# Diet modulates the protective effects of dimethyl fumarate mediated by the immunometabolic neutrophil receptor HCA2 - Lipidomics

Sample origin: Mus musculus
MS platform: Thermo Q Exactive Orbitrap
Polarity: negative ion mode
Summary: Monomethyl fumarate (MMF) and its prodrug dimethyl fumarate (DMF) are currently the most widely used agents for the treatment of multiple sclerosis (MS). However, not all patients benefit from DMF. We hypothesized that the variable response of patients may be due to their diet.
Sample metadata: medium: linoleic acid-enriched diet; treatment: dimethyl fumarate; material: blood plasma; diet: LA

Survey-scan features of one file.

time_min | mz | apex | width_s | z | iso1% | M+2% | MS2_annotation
3.14 | 1581.007 | 2.0e6 | 17 | 1 | 101 | - |
3.14 | 509.286 | 1.3e6 | 10 | - | - | - |
3.17 | 1607.023 | 1.8e6 | 13 | - | - | - |
3.17 | 2078.343 | 1.6e6 | 13 | - | - | - |
3.21 | 1061.677 | 3.0e7 | 19 | 1 | 53 | 20 |
3.21 | 1068.721 | 2.7e6 | 15 | - | - | - |
3.21 | 1111.692 | 2.5e6 | 13 | 1 | 71 | - |
3.21 | 947.609 | 1.8e6 | 11 | - | - | - |
3.21 | 1129.664 | 1.7e6 | 8 | - | - | - |
3.24 | 573.389 | 1.7e7 | 10 | 1 | 28 | 7 |
3.24 | 281.248 | 1.4e7 | 12 | 1 | 17 | - |
3.24 | 452.277 | 1.3e7 | 12 | 1 | 24 | - | LPE 16:0, C21H44NO7P [M-H]-
3.24 | 513.368 | 9.7e6 | 12 | 1 | 26 | - |
3.24 | 510.282 | 7.0e6 | 10 | 1 | 29 | - |
3.24 | 1583.022 | 6.2e6 | 10 | 1 | 94 | 40 |
3.24 | 610.371 | 4.1e6 | 12 | - | - | - |
3.24 | 2105.372 | 2.4e6 | 8 | - | - | - |
3.24 | 1616.081 | 1.7e6 | 9 | 1 | 97 | - |
3.27 | 566.345 | 3.2e8 | 12 | 1 | 31 | 6 |
3.27 | 506.324 | 1.8e8 | 14 | 1 | 27 | 5 |
3.27 | 1087.692 | 5.7e7 | 9 | 1 | 59 | 21 |
3.27 | 1609.037 | 1.1e7 | 9 | 1 | 100 | 50 |
3.27 | 1094.736 | 6.2e6 | 8 | 1 | 68 | - |
3.27 | 973.625 | 3.3e6 | 10 | 1 | 70 | - |
3.27 | 580.361 | 2.7e6 | 14 | 1 | 36 | - |
3.27 | 2199.366 | 1.5e6 | 9 | - | - | - |
3.27 | 502.293 | 1.5e6 | 26 | - | - | - | LPE 20:3, C25H46NO7P [M-H]-
3.27 | 572.382 | 1.3e6 | 9 | - | - | - |
3.31 | 1155.680 | 3.7e6 | 11 | 1 | 50 | - |
3.31 | 2130.377 | 2.7e6 | 9 | 1 | 175 | - |
3.31 | 634.333 | 2.6e6 | 15 | - | - | - |
3.31 | 1677.025 | 1.7e6 | 11 | 1 | 92 | - |
3.34 | 1006.685 | 1.5e6 | 9 | 1 | 49 | - |
3.37 | 478.293 | 1.4e7 | 11 | 1 | 24 | - | LPE 18:1, C23H46NO7P [M-H]-
3.37 | 485.337 | 6.4e6 | 11 | 1 | 21 | - |
3.37 | 543.342 | 3.3e6 | 11 | 1 | 26 | - |
3.37 | 999.640 | 2.8e6 | 11 | 1 | 75 | - |
3.40 | 536.298 | 5.6e6 | 13 | 1 | 28 | 6 |
3.46 | 592.361 | 8.5e6 | 14 | 1 | 32 | 9 | LPC 20:2, C28H54NO7P [M+HCOO]-
3.46 | 532.340 | 6.4e6 | 11 | 1 | 27 | 7 |
3.49 | 655.421 | 4.2e6 | 10 | 1 | 45 | 10 |
3.59 | 466.329 | 3.9e6 | 13 | 1 | 27 | 4 | C23H49NO6P-
3.59 | 526.351 | 3.4e6 | 13 | 1 | 26 | 4 | C25H53NO8P-
3.63 | 554.345 | 3.1e6 | 15 | 1 | 26 | 5 |
3.63 | 494.324 | 1.4e6 | 13 | 1 | 28 | - | C24H49NO7P-
3.67 | 660.167 | 1.4e6 | 22 | 1 | 41 | 11 |
3.71 | 492.345 | 1.8e6 | 13 | 1 | 25 | 4 | C25H51NO6P-
3.71 | 552.366 | 1.4e6 | 13 | 1 | 29 | - |
3.75 | 599.320 | 2.0e7 | 10 | 1 | 30 | 7 |
3.91 | 704.336 | 1.4e6 | 26 | 1 | 36 | - |
3.93 | 1227.697 | 2.1e6 | 23 | 1 | 60 | - |
3.98 | 568.361 | 3.0e8 | 10 | 1 | 31 | 6 |
3.98 | 1091.724 | 6.1e7 | 10 | 1 | 58 | 22 |
3.98 | 1615.084 | 1.6e7 | 9 | 1 | 82 | 45 |
3.98 | 283.263 | 1.3e7 | 12 | 1 | 21 | 2 |
3.98 | 1159.711 | 5.4e6 | 19 | 1 | 67 | 23 |
3.98 | 1683.073 | 4.0e6 | 12 | 1 | 84 | 38 |
3.98 | 2661.795 | 2.2e6 | 7 | 1 | 151 | - |
3.98 | 2206.423 | 1.9e6 | 10 | 1 | 163 | - |
3.98 | 508.379 | 1.4e6 | 13 | - | - | - |
4.01 | 508.339 | 1.8e8 | 10 | 1 | 28 | 5 |
4.01 | 2138.439 | 5.0e6 | 9 | 1 | 151 | 96 |
4.01 | 582.377 | 2.9e6 | 10 | 1 | 37 | - |
4.01 | 612.387 | 2.9e6 | 10 | 1 | 36 | - | C29H59NO10P-
4.01 | 2730.774 | 1.8e6 | 14 | 1 | 83 | - |
4.04 | 538.314 | 1.1e7 | 9 | 1 | 30 | - |
4.04 | 594.376 | 7.8e6 | 10 | 1 | 47 | - | LPC 20:1, C28H56NO7P [M+HCOO]-
4.04 | 534.355 | 7.0e6 | 10 | 1 | 25 | - |
4.04 | 1117.740 | 3.0e6 | 9 | 1 | 59 | - |
4.04 | 1751.057 | 1.3e6 | 22 | - | - | - |
4.07 | 480.308 | 2.5e7 | 8 | 1 | 25 | 3 |
4.07 | 1003.672 | 4.0e6 | 8 | 1 | 59 | - |
4.07 | 636.348 | 3.6e6 | 24 | 1 | 34 | - |
4.07 | 1527.028 | 1.3e6 | 5 | 1 | 74 | - |
4.30 | 583.256 | 1.4e6 | 10 | 1 | 36 | 8 |
4.57 | 648.470 | 1.6e6 | 12 | 1 | 39 | 9 |
4.82 | 708.489 | 6.5e6 | 8 | 1 | 46 | 12 |
4.82 | 596.394 | 1.7e6 | 11 | 1 | 33 | 7 |
4.82 | 536.372 | 1.3e6 | 10 | 1 | 34 | 7 | C27H55NO7P-
4.84 | 666.436 | 2.9e6 | 11 | 1 | 38 | 9 | PC 24:0, C32H64NO8P [M+HCOO]-
4.84 | 663.473 | 1.8e6 | 11 | 1 | 36 | 10 | SM 28:1;O2, C33H67N2O6P [M+HCOO]-
4.84 | 606.414 | 1.5e6 | 11 | 1 | 34 | 8 |
4.84 | 603.451 | 1.5e6 | 11 | 1 | 36 | 7 |
4.97 | 1314.716 | 2.3e6 | 10 | 1 | 75 | 32 |
5.03 | 465.304 | 1.7e8 | 12 | 1 | 30 | 4 |
5.03 | 953.598 | 8.9e6 | 10 | 1 | 67 | 27 |
5.03 | 931.617 | 4.6e6 | 7 | 1 | 70 | 30 |
5.03 | 1021.585 | 3.0e6 | 10 | 1 | 54 | 31 |
5.03 | 1441.890 | 2.5e6 | 7 | 1 | 76 | 40 |
5.03 | 343.994 | 2.4e6 | 12 | 1 | 8 | - |
5.03 | 1089.572 | 1.7e6 | 10 | 1 | 66 | 32 |
5.05 | 533.291 | 5.0e6 | 14 | 1 | 37 | 6 |
5.05 | 601.279 | 1.7e6 | 14 | 1 | 42 | - |
5.05 | 550.282 | 1.5e6 | 14 | 1 | 25 | - |
5.23 | 915.601 | 5.0e6 | 9 | 1 | 60 | 20 |
5.23 | 961.606 | 1.3e6 | 9 | 1 | 71 | 22 |
5.32 | 676.502 | 1.4e6 | 9 | 1 | 37 | 9 |
5.68 | 605.407 | 5.0e6 | 11 | 1 | 40 | 10 | C35H57O8-
5.71 | 691.504 | 1.3e7 | 12 | 1 | 43 | 9 | C36H72N2O8P-
5.71 | 631.482 | 9.0e6 | 12 | 1 | 38 | 9 | C34H68N2O6P-
5.71 | 762.535 | 2.1e6 | 12 | 1 | 45 | 15 |
5.75 | 736.520 | 1.8e8 | 13 | 1 | 48 | 13 |
5.75 | 804.507 | 1.1e7 | 13 | 1 | 45 | 12 |
5.75 | 1496.027 | 2.8e6 | 10 | 1 | 112 | - |
5.75 | 1476.051 | 1.4e6 | 8 | - | - | - |
5.75 | 658.492 | 1.3e6 | 10 | - | - | - |
5.80 | 694.467 | 5.6e6 | 14 | 1 | 39 | - | PC 26:0, C34H68NO8P [M+HCOO]-
5.80 | 872.494 | 2.9e6 | 13 | 1 | 40 | 17 |
5.80 | 940.482 | 2.2e6 | 13 | 1 | 40 | 21 |
5.80 | 634.446 | 2.2e6 | 16 | 1 | 31 | - |
5.84 | 1342.748 | 4.5e6 | 11 | 1 | 75 | 28 |
5.84 | 717.519 | 3.7e6 | 11 | 1 | 40 | - |
5.84 | 657.498 | 1.8e6 | 11 | - | - | - |
5.84 | 409.311 | 1.4e6 | 11 | - | - | - |
6.12 | 560.436 | 1.6e6 | 10 | 1 | 34 | 6 |
6.18 | 746.499 | 1.5e6 | 12 | 1 | 45 | 12 |
6.28 | 604.463 | 2.6e6 | 9 | 1 | 35 | 7 |
6.36 | 704.533 | 4.0e6 | 11 | 1 | 37 | 9 | C38H75NO10 [M-H]-
6.36 | 750.537 | 3.2e6 | 10 | 1 | 44 | 12 |
6.52 | 574.451 | 1.2e7 | 10 | 1 | 36 | 6 |
6.69 | 618.478 | 3.0e6 | 10 | 1 | 39 | 8 |
6.89 | 787.522 | 4.3e6 | 14 | 1 | 52 | 16 | C39H77N2NaO10P-
6.89 | 855.508 | 2.5e6 | 14 | 1 | 48 | 14 |
6.89 | 1394.068 | 1.7e6 | 12 | - | - | - |
6.89 | 923.496 | 1.5e6 | 14 | 1 | 36 | - |
6.89 | 1462.056 | 1.3e6 | 8 | 1 | 89 | - |
6.94 | 719.534 | 4.0e7 | 14 | 1 | 44 | 10 |
6.94 | 659.513 | 2.0e7 | 14 | 1 | 41 | 9 |
6.94 | 822.529 | 5.3e6 | 15 | 1 | 52 | - | PC 36:6, C44H76NO8P [M+HCOO]-
6.94 | 686.521 | 2.0e6 | 12 | - | - | - | C38H72NO9-
6.98 | 832.538 | 2.5e6 | 15 | 1 | 52 | - |
6.98 | 1516.834 | 1.2e6 | 12 | 1 | 68 | 41 |
7.04 | 764.550 | 4.0e7 | 12 | 1 | 49 | 15 |
7.04 | 722.497 | 1.6e7 | 15 | 1 | 44 | 10 | PC 28:0, C36H72NO8P [M+HCOO]-
7.04 | 662.476 | 4.7e6 | 15 | 1 | 42 | 10 |
7.04 | 738.507 | 2.5e6 | 12 | - | - | - |
7.09 | 1370.777 | 2.9e7 | 12 | 1 | 77 | 32 |
7.09 | 848.544 | 7.3e6 | 21 | 1 | 47 | 14 | C46H78NO8P [M+HCOO]-
7.09 | 898.560 | 5.2e6 | 15 | 1 | 53 | 16 | C50H80NO8P [M+HCOO]-
7.09 | 1438.765 | 3.1e6 | 12 | 1 | 66 | 29 |
7.14 | 745.550 | 2.6e7 | 15 | 1 | 45 | 12 | SM 34:2;O2, C39H77N2O6P [M+HCOO]-
7.14 | 685.528 | 9.4e6 | 15 | 1 | 46 | 10 | C38H74N2O6P-
7.14 | 813.537 | 2.3e6 | 15 | 1 | 45 | - | C41H79N2NaO10P-
7.18 | 748.513 | 1.2e7 | 15 | 1 | 42 | 10 | PC 30:1, C38H74NO8P [M+HCOO]-
7.18 | 688.492 | 2.7e6 | 15 | 1 | 42 | 10 |
7.18 | 881.521 | 1.8e6 | 17 | 1 | 46 | - | PI 38:6, C47H79O13P [M-H]-
7.28 | 798.529 | 1.5e7 | 15 | 1 | 45 | 13 | PC 34:4, C42H76NO8P [M+HCOO]-
7.28 | 670.526 | 3.0e6 | 11 | 1 | 46 | 9 |
7.28 | 716.533 | 2.6e6 | 11 | 1 | 44 | - |
7.28 | 866.516 | 1.4e6 | 15 | 1 | 48 | - | C44H78NNaO12P-
7.37 | 588.466 | 6.4e6 | 15 | 1 | 36 | 7 |
7.42 | 824.545 | 1.7e7 | 19 | 1 | 51 | 16 | PC 36:5, C44H78NO8P [M+HCOO]-
7.42 | 874.561 | 1.3e7 | 15 | 1 | 52 | 16 |
7.42 | 764.524 | 2.2e6 | 21 | 1 | 44 | - |
7.42 | 652.456 | 1.5e6 | 18 | 1 | 43 | 11 | LPC 24:0, C32H66NO7P [M+HCOO]-
7.42 | 892.532 | 1.4e6 | 16 | 1 | 56 | 16 | C46H80NNaO12P-
7.42 | 592.434 | 1.2e6 | 15 | 1 | 35 | - |
7.42 | 942.548 | 1.2e6 | 15 | 1 | 48 | 19 |
7.48 | 774.529 | 4.2e7 | 16 | 1 | 47 | 12 | PC 32:2, C40H76NO8P [M+HCOO]-
7.48 | 714.508 | 7.7e6 | 16 | 1 | 43 | 9 |
7.48 | 842.516 | 2.8e6 | 16 | 1 | 48 | 11 | C42H78NNaO12P-
7.48 | 910.504 | 1.5e6 | 16 | 1 | 48 | 14 |
7.53 | 881.519 | 6.6e6 | 13 | 1 | 53 | 16 |
7.53 | 1472.826 | 1.3e6 | 17 | 1 | 80 | - |
7.53 | 831.503 | 1.2e6 | 16 | 1 | 50 | - |
7.59 | 849.548 | 2.3e6 | 16 | - | - | - |
7.64 | 800.545 | 3.5e7 | 24 | 1 | 50 | 13 | PC 34:3, C42H78NO8P [M+HCOO]-
7.64 | 733.550 | 1.3e7 | 13 | 1 | 47 | 12 |
7.64 | 673.529 | 5.7e6 | 17 | 1 | 40 | 8 |
7.64 | 740.524 | 4.7e6 | 27 | 1 | 49 | 11 | C41H76NO8P [M-H]-
7.64 | 765.577 | 2.4e6 | 13 | 1 | 46 | - |
7.64 | 868.532 | 2.1e6 | 20 | 1 | 53 | 18 | C44H80NNaO12P-
7.64 | 632.493 | 1.2e6 | 13 | 1 | 44 | - |
7.70 | 736.491 | 2.9e6 | 14 | 1 | 52 | - | PE 36:5, C41H72NO8P [M-H]-
7.75 | 850.561 | 3.7e7 | 17 | 1 | 52 | 15 | PC 38:6, C46H80NO8P [M+HCOO]-
7.75 | 807.503 | 5.3e6 | 17 | 1 | 45 | 15 | PI 32:1, C41H77O13P [M-H]-
7.75 | 790.540 | 3.2e6 | 17 | 1 | 52 | 15 |
7.75 | 918.548 | 2.9e6 | 17 | 1 | 55 | 17 |
7.75 | 986.535 | 1.3e6 | 17 | 1 | 56 | 15 |
7.81 | 732.564 | 1.2e7 | 13 | - | - | - |
7.81 | 778.569 | 5.4e6 | 13 | 1 | 45 | - |
7.87 | 857.519 | 9.6e7 | 17 | 1 | 51 | 14 |
7.87 | 925.506 | 5.5e6 | 17 | 1 | 51 | 17 |
7.87 | 763.561 | 2.5e6 | 14 | 1 | 52 | - |
7.87 | 993.494 | 1.8e6 | 13 | 1 | 47 | 15 |
7.87 | 1716.044 | 1.7e6 | 14 | 1 | 97 | 57 |
7.93 | 1639.078 | 2.0e6 | 13 | 1 | 95 | 44 |
7.93 | 602.482 | 1.2e6 | 13 | - | - | - |
7.98 | 826.561 | 6.1e7 | 17 | 1 | 49 | 14 |
7.98 | 883.534 | 3.6e7 | 17 | 1 | 52 | 16 |
7.98 | 766.539 | 6.8e6 | 17 | 1 | 46 | 12 |
7.98 | 894.548 | 3.6e6 | 20 | 1 | 50 | 16 |
7.98 | 1608.119 | 1.5e6 | 14 | 1 | 84 | 47 |
7.98 | 1665.093 | 1.2e6 | 17 | 1 | 101 | 48 |
8.04 | 900.577 | 4.1e6 | 20 | 1 | 55 | 19 | PC 42:9, C50H82NO8P [M+HCOO]-
8.04 | 951.522 | 2.4e6 | 17 | 1 | 51 | 18 | C48H81NaO15P-
8.04 | 812.546 | 2.0e6 | 14 | 1 | 43 | - |
8.04 | 962.536 | 1.5e6 | 24 | 1 | 48 | 15 |
8.10 | 833.519 | 1.8e7 | 14 | 1 | 48 | 14 | PI 34:2, C43H79O13P [M-H]-
8.10 | 716.569 | 4.0e6 | 14 | 1 | 45 | - |
8.10 | 762.575 | 3.1e6 | 10 | 1 | 46 | - |
8.10 | 901.509 | 1.3e6 | 14 | 1 | 53 | - |
8.10 | 684.543 | 1.2e6 | 14 | - | - | - |
8.21 | 820.515 | 8.7e6 | 13 | 1 | 49 | 13 |
8.26 | 800.546 | 2.9e7 | 16 | 1 | 48 | 14 | PC 34:3, C42H78NO8P [M+HCOO]-
8.26 | 788.546 | 5.3e6 | 16 | 1 | 47 | - | PC 33:2, C41H78NO8P [M+HCOO]-
8.26 | 740.524 | 4.2e6 | 16 | 1 | 49 | - | C41H76NO8P [M-H]-
8.26 | 868.533 | 2.2e6 | 13 | 1 | 49 | 15 | C44H80NNaO12P-
8.26 | 1173.762 | 2.0e6 | 13 | 1 | 76 | - |
8.26 | 784.551 | 1.5e6 | 17 | 1 | 51 | - |
8.26 | 936.520 | 1.2e6 | 10 | 1 | 47 | - |
8.32 | 1175.777 | 7.8e6 | 13 | 1 | 75 | 32 | C73H107O12-
8.32 | 846.529 | 1.7e6 | 16 | 1 | 52 | - |
8.32 | 986.536 | 1.2e6 | 13 | 1 | 56 | - |
8.37 | 814.561 | 2.3e6 | 16 | - | - | - | PC 35:3, C43H80NO8P [M+HCOO]-
8.37 | 1606.104 | 1.8e6 | 16 | 1 | 85 | - |
8.43 | 850.561 | 3.3e8 | 17 | 1 | 52 | 17 | PC 38:6, C46H80NO8P [M+HCOO]-
8.43 | 747.566 | 2.3e8 | 17 | 1 | 46 | 11 |
8.43 | 687.544 | 8.4e7 | 17 | 1 | 44 | 9 |
8.43 | 790.539 | 3.0e7 | 17 | 1 | 53 | 13 |
8.43 | 1553.126 | 2.6e7 | 13 | 1 | 92 | 49 |
8.43 | 1656.121 | 1.5e7 | 13 | 1 | 117 | 59 |
8.43 | 1450.132 | 1.0e7 | 14 | 1 | 98 | 44 |
8.43 | 918.548 | 5.9e6 | 21 | 1 | 48 | 17 | C48H82NNaO12P-
8.43 | 2358.676 | 3.7e6 | 10 | 1 | 147 | - |
8.43 | 864.575 | 3.4e6 | 17 | 1 | 51 | - | C47H82NO8P [M+HCOO]-
8.43 | 2255.684 | 2.8e6 | 10 | 1 | 167 | - |
8.43 | 1621.113 | 2.4e6 | 17 | 1 | 97 | 57 |
8.43 | 1724.106 | 2.1e6 | 13 | 1 | 124 | 68 |
8.43 | 761.584 | 1.9e6 | 14 | 1 | 53 | - |
8.43 | 894.587 | 1.9e6 | 17 | 1 | 45 | 16 |
8.43 | 602.483 | 1.7e6 | 13 | - | - | - |
8.43 | 2461.669 | 1.6e6 | 13 | 1 | 168 | - |
8.43 | 2324.672 | 1.3e6 | 10 | - | - | - |
8.43 | 688.493 | 1.3e6 | 14 | 1 | 36 | - |
8.47 | 1579.142 | 4.4e6 | 18 | 1 | 94 | 52 |
8.47 | 1682.136 | 4.3e6 | 18 | 1 | 108 | 62 |
8.47 | 815.555 | 3.9e6 | 21 | - | - | - |
8.47 | 714.553 | 3.2e6 | 14 | 1 | 49 | - | C40H77NO9 [M-H]-
8.47 | 760.556 | 2.1e6 | 14 | - | - | - |
8.54 | 876.576 | 7.8e7 | 18 | 1 | 55 | 17 | PC 40:7, C48H82NO8P [M+HCOO]-
8.54 | 750.529 | 3.0e7 | 18 | 1 | 42 | 10 | PC 30:0, C38H76NO8P [M+HCOO]-
8.54 | 690.508 | 7.0e6 | 18 | 1 | 42 | 9 |
8.54 | 859.534 | 6.8e6 | 18 | 1 | 51 | 16 | PI 36:3, C45H81O13P [M-H]-
8.54 | 816.556 | 6.7e6 | 18 | 1 | 43 | 16 |
8.54 | 820.572 | 1.8e6 | 21 | 1 | 49 | - |
8.54 | 1454.094 | 1.7e6 | 15 | - | - | - |
8.54 | 1557.088 | 1.5e6 | 21 | - | - | - |
8.61 | 796.513 | 1.7e7 | 15 | 1 | 48 | 14 |
8.61 | 944.563 | 2.0e6 | 18 | 1 | 62 | 17 | C50H84NNaO12P-
8.67 | 782.638 | 2.8e7 | 15 | 1 | 45 | 12 |
8.67 | 722.617 | 7.1e6 | 15 | 1 | 44 | 10 |
8.67 | 1398.810 | 6.1e6 | 18 | 1 | 73 | 31 | C67H120N3O27-
8.67 | 753.542 | 3.5e6 | 18 | 1 | 40 | - |
8.67 | 885.548 | 2.5e6 | 22 | 1 | 43 | - | PI 38:4, C47H83O13P [M-H]-
8.67 | 1582.100 | 2.0e6 | 25 | 1 | 99 | - |
8.67 | 1479.112 | 1.4e6 | 15 | - | - | - |
8.72 | 776.545 | 2.0e8 | 14 | 1 | 46 | 13 |
8.72 | 716.524 | 3.5e7 | 14 | 1 | 44 | 11 |
8.72 | 822.530 | 1.2e7 | 14 | 1 | 46 | 14 |
8.72 | 1508.089 | 1.0e7 | 14 | 1 | 87 | 43 |
8.72 | 844.532 | 3.8e6 | 14 | 1 | 44 | - |
8.72 | 871.534 | 2.0e6 | 18 | 1 | 54 | - | PI 37:4, C46H81O13P [M-H]-
8.72 | 1424.826 | 1.6e6 | 18 | 1 | 76 | - |
8.78 | 1558.105 | 1.9e7 | 14 | 1 | 101 | - |
8.78 | 773.582 | 5.1e6 | 18 | 1 | 45 | 10 | SM 36:2;O2, C41H81N2O6P [M+HCOO]-
8.78 | 2339.656 | 3.7e6 | 11 | 1 | 132 | 107 |
8.78 | 627.499 | 3.4e6 | 14 | 1 | 49 | - |
8.78 | 1534.103 | 2.3e6 | 14 | 1 | 95 | 44 |
8.78 | 713.560 | 1.5e6 | 18 | 1 | 37 | - |
8.78 | 1626.090 | 1.4e6 | 14 | 1 | 99 | - |
8.84 | 826.561 | 5.6e8 | 15 | 1 | 50 | - |
8.84 | 766.539 | 6.9e7 | 15 | 1 | 47 | - |
8.84 | 1608.120 | 5.2e7 | 15 | 1 | 97 | 52 |
8.84 | 762.508 | 2.2e7 | 15 | 1 | 48 | 16 | PE 38:6, C43H74NO8P [M-H]-
8.84 | 2389.671 | 7.2e6 | 18 | 1 | 143 | - |
8.84 | 894.548 | 6.5e6 | 19 | 1 | 49 | - |
8.84 | 840.575 | 6.1e6 | 15 | 1 | 53 | - |
8.84 | 870.587 | 2.7e6 | 15 | 1 | 48 | - |
8.84 | 2365.671 | 2.4e6 | 15 | 1 | 137 | - |
8.84 | 1676.108 | 2.4e6 | 15 | 1 | 90 | 61 |
8.84 | 769.548 | 1.7e6 | 15 | - | - | - |
8.84 | 1411.069 | 1.5e6 | 15 | - | - | - |
8.84 | 1546.076 | 1.3e6 | 11 | - | - | - |
8.91 | 740.547 | 3.2e7 | 15 | 1 | 42 | - |
8.91 | 1634.135 | 2.0e7 | 15 | 1 | 101 | 51 |
8.91 | 772.514 | 3.8e6 | 15 | 1 | 37 | - |
8.91 | 2415.686 | 2.9e6 | 22 | 1 | 180 | - |
8.91 | 629.515 | 2.1e6 | 11 | - | - | - |
8.91 | 739.541 | 2.1e6 | 11 | - | - | - |
8.97 | 852.576 | 1.9e8 | 18 | 1 | 53 | 16 | PC 38:5, C46H82NO8P [M+HCOO]-
8.97 | 792.556 | 1.5e7 | 18 | 1 | 53 | 15 |
8.97 | 698.558 | 1.3e7 | 14 | 1 | 49 | - | C40H76NO8-
8.97 | 1660.152 | 6.7e6 | 11 | 1 | 100 | - |
8.97 | 788.524 | 6.0e6 | 26 | - | - | - | PE 40:7, C45H76NO8P [M-H]-
8.97 | 745.568 | 5.6e6 | 18 | - | - | - |
8.97 | 920.564 | 3.4e6 | 14 | 1 | 50 | - | C48H84NNaO12P-
8.97 | 866.591 | 1.8e6 | 14 | 1 | 59 | - | C48H85NO10P-
9.03 | 1611.135 | 1.8e7 | 25 | - | - | - |
9.03 | 1584.120 | 1.4e7 | 25 | 1 | 112 | - |
9.03 | 2342.674 | 5.8e6 | 14 | 1 | 171 | - |
9.03 | 2367.684 | 5.3e6 | 22 | 1 | 138 | - |
9.03 | 849.612 | 1.6e6 | 14 | 1 | 55 | - |
9.08 | 802.561 | 8.8e8 | 15 | 1 | 48 | 14 |
9.08 | 1560.121 | 1.4e8 | 15 | 1 | 94 | 47 |
9.08 | 742.540 | 1.3e8 | 15 | 1 | 44 | 11 |
9.08 | 2317.672 | 2.3e7 | 15 | - | - | - |
9.08 | 816.576 | 7.8e6 | 19 | 1 | 53 | - | PC 34:2, C42H80NO8P [M+CH3COO]-
9.08 | 870.548 | 7.7e6 | 23 | 1 | 44 | 16 |
9.08 | 846.587 | 4.3e6 | 19 | 1 | 45 | 14 |
9.08 | 1628.106 | 4.0e6 | 19 | 1 | 94 | - |
9.08 | 749.582 | 3.2e6 | 22 | 1 | 59 | 11 | SM 34:0;O2, C39H81N2O6P [M+HCOO]-
9.08 | 1617.092 | 1.9e6 | 11 | 1 | 110 | - |
9.08 | 743.488 | 1.9e6 | 19 | 1 | 41 | - | C40H73O10P [M-H]-
9.08 | 1507.144 | 1.6e6 | 11 | - | - | - |
9.08 | 1574.133 | 1.5e6 | 18 | - | - | - |
9.08 | 2385.664 | 1.2e6 | 15 | - | - | - |
9.14 | 859.534 | 6.8e7 | 15 | 1 | 50 | 15 | PI 36:3, C45H81O13P [M-H]-
9.14 | 1586.135 | 3.7e7 | 19 | 1 | 99 | 49 |
9.14 | 688.493 | 1.9e7 | 12 | 1 | 47 | - |
9.14 | 798.530 | 8.8e6 | 15 | 1 | 46 | - |
9.14 | 804.522 | 7.8e6 | 19 | 1 | 53 | - |
9.14 | 831.538 | 3.9e6 | 15 | 1 | 27 | - |
9.14 | 774.538 | 3.7e6 | 12 | - | - | - |
9.14 | 662.478 | 3.3e6 | 15 | - | - | - |
9.14 | 789.528 | 3.1e6 | 26 | - | - | - |
9.14 | 689.560 | 1.3e6 | 15 | 1 | 48 | - | C38H78N2O6P-
9.21 | 738.509 | 2.4e8 | 12 | 1 | 46 | 12 | PE 36:4, C41H74NO8P [M-H]-
9.21 | 885.550 | 2.4e7 | 15 | 1 | 54 | 15 | PI 38:4, C47H83O13P [M-H]-
9.21 | 909.550 | 2.0e7 | 15 | - | - | - | PI 40:6, C49H83O13P [M-H]-
9.21 | 822.530 | 1.9e7 | 12 | 1 | 51 | 14 |
9.21 | 767.558 | 1.5e7 | 12 | - | - | - |
9.21 | 714.509 | 6.6e6 | 12 | 1 | 37 | - |
9.21 | 2369.697 | 5.4e6 | 23 | 1 | 109 | 75 |
9.21 | 674.514 | 2.0e6 | 12 | - | - | - |
9.21 | 343.995 | 1.2e6 | 15 | - | - | - |
9.28 | 828.577 | 2.3e8 | 20 | 1 | 49 | 14 | C44H82NO8P [M+HCOO]-
9.28 | 768.556 | 2.8e7 | 20 | 1 | 45 | 13 | C43H79NO8P-
9.28 | 1612.147 | 1.2e7 | 27 | 1 | 91 | 46 |
9.28 | 1522.085 | 3.5e6 | 15 | 1 | 86 | 43 |
9.28 | 1496.069 | 2.9e6 | 16 | 1 | 95 | - |
9.28 | 806.495 | 2.6e6 | 16 | - | - | - |
9.28 | 1654.124 | 2.4e6 | 23 | 1 | 95 | 49 |
9.28 | 2395.714 | 1.3e6 | 20 | 1 | 141 | 98 |
9.28 | 872.603 | 1.3e6 | 23 | 1 | 50 | - |
9.34 | 764.524 | 3.0e7 | 19 | 1 | 49 | - |
9.34 | 554.515 | 2.9e6 | 15 | - | - | - | C34H68NO4-
9.34 | 600.521 | 2.6e6 | 15 | - | - | - | C35H70NO6-
9.34 | 814.562 | 2.0e6 | 19 | 1 | 48 | - | C44H81NO10P-
9.34 | 876.577 | 1.6e6 | 19 | 1 | 61 | - |
9.34 | 1548.100 | 1.6e6 | 15 | 1 | 91 | 42 |
9.34 | 1680.139 | 1.5e6 | 36 | 1 | 80 | 53 |
9.41 | 835.535 | 2.5e7 | 15 | 1 | 49 | 14 | PI 34:1, C43H81O13P [M-H]-
9.41 | 780.520 | 3.2e6 | 18 | 1 | 52 | 11 |
9.41 | 864.576 | 1.8e6 | 15 | - | - | - | PC 39:6, C47H82NO8P [M+HCOO]-
9.41 | 886.619 | 1.6e6 | 14 | - | - | - |
9.41 | 761.583 | 1.3e6 | 18 | 1 | 53 | - |
9.41 | 1619.108 | 1.2e6 | 15 | 1 | 106 | - |
9.41 | 832.511 | 1.2e6 | 15 | 1 | 51 | - | C44H76NNaO10P-
9.47 | 1476.858 | 3.1e6 | 14 | 1 | 85 | 39 |
9.47 | 840.577 | 2.9e6 | 14 | - | - | - |
9.52 | 797.605 | 1.1e8 | 18 | 1 | 47 | 13 |
9.52 | 737.584 | 1.6e7 | 18 | 1 | 40 | 13 |
9.52 | 714.509 | 1.6e7 | 18 | 1 | 45 | 12 | PE 34:2, C39H74NO8P [M-H]-
9.52 | 796.600 | 7.0e6 | 18 | - | - | - |
9.52 | 1605.180 | 6.6e6 | 10 | 1 | 93 | 52 |
9.52 | 836.582 | 6.5e6 | 14 | 1 | 45 | 13 |
9.52 | 1581.181 | 5.7e6 | 18 | 1 | 93 | 53 |
9.52 | 920.564 | 3.2e6 | 18 | 1 | 51 | - | C48H84NNaO12P-
9.52 | 1555.165 | 2.5e6 | 14 | 1 | 100 | - |
9.52 | 866.593 | 2.3e6 | 18 | 1 | 44 | - |
9.52 | 2389.748 | 1.3e6 | 10 | - | - | - |
9.58 | 852.577 | 1.5e8 | 14 | 1 | 53 | - | PC 38:5, C46H82NO8P [M+HCOO]-
9.58 | 792.556 | 1.4e7 | 14 | 1 | 47 | - |
9.58 | 1636.151 | 9.6e6 | 14 | 1 | 104 | 108 |
9.58 | 1660.152 | 4.0e6 | 14 | 1 | 111 | 102 |
9.58 | 2445.726 | 1.6e6 | 14 | 1 | 109 | 62 |
9.64 | 885.551 | 3.8e8 | 15 | 1 | 53 | 17 |
9.64 | 1669.127 | 1.3e7 | 15 | 1 | 110 | 59 |
9.64 | 790.562 | 1.1e7 | 22 | 1 | 50 | - |
9.64 | 1772.105 | 8.3e6 | 15 | 1 | 100 | - |
9.64 | 1693.126 | 7.3e6 | 15 | 1 | 109 | 94 |
9.64 | 953.538 | 4.9e6 | 18 | 1 | 52 | 17 |
9.64 | 862.598 | 2.7e6 | 18 | 1 | 45 | 13 |
9.64 | 1719.142 | 2.4e6 | 18 | 1 | 104 | 58 |
9.64 | 1643.111 | 1.7e6 | 18 | 1 | 90 | 62 |
9.64 | 730.540 | 1.7e6 | 22 | 1 | 38 | - |
9.64 | 2476.691 | 1.2e6 | 15 | 1 | 184 | - |
9.71 | 878.593 | 3.4e7 | 22 | 1 | 54 | 17 | PC 40:6, C48H84NO8P [M+HCOO]-
9.71 | 746.514 | 9.5e6 | 18 | 1 | 55 | - |
9.71 | 740.524 | 8.0e6 | 15 | 1 | 47 | - | PE 36:3, C41H76NO8P [M-H]-
9.71 | 810.567 | 4.1e6 | 18 | 1 | 47 | - |
9.71 | 818.575 | 2.4e6 | 18 | 1 | 46 | 14 |
9.71 | 1737.114 | 1.2e6 | 22 | 1 | 91 | 70 |
9.77 | 736.551 | 1.8e6 | 19 | 1 | 43 | - |
9.83 | 840.577 | 6.5e6 | 18 | 1 | 50 | - | C46H83NO10P-
9.83 | 851.630 | 3.4e6 | 18 | 1 | 48 | 12 |
9.83 | 772.530 | 2.5e6 | 14 | 1 | 55 | - |
9.89 | 861.551 | 2.4e7 | 17 | 1 | 50 | 15 | PI 36:2, C45H83O13P [M-H]-
9.89 | 922.580 | 2.7e6 | 47 | 1 | 50 | 16 |
